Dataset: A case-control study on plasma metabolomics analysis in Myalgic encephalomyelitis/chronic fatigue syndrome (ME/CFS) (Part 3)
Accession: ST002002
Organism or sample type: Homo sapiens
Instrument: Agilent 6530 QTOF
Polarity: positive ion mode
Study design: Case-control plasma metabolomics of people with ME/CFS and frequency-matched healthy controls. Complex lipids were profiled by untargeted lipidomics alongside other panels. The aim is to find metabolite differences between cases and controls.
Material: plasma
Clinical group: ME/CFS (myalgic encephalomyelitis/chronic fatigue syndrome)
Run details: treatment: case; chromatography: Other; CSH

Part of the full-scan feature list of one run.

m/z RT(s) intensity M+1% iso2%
924.011 604 2.7e3 - -
254.821 604 2.5e3 - -
254.244 604 2.8e3 - -
272.264 604 2.6e3 - -
281.165 604 2.3e3 - -
440.213 605 2.7e3 - -
902.807 605 8.6e3 - -
919.836 605 4.0e3 - -
242.227 605 3.3e3 - -
566.940 605 2.7e3 - -
242.122 606 4.7e3 - -
249.251 606 2.1e3 - -
959.868 606 5.4e3 - -
946.850 606 3.9e3 - -
258.098 607 3.2e3 - -
893.700 607 6.6e3 71 -
955.848 607 6.1e3 - -
913.793 607 4.1e3 - -
985.882 607 3.7e3 - -
936.685 607 3.5e3 - -
275.273 607 3.2e3 - -
414.272 607 2.9e3 - -
973.811 608 4.4e3 - -
941.831 608 4.2e3 - -
238.210 608 3.6e3 - -
960.854 608 2.7e3 - -
664.459 608 2.6e3 - -
939.811 608 2.6e3 - -
159.026 608 2.2e3 - -
919.711 608 2.8e3 - -
935.688 609 4.7e3 - -
368.271 609 3.8e3 - -
752.564 609 3.2e3 - -
200.075 609 2.6e3 - -
219.208 609 2.6e3 - -
876.786 609 7.6e3 - -
880.735 610 4.9e3 - -
961.696 610 2.7e3 71 -
698.580 610 2.4e3 - -
954.842 610 9.0e3 - -
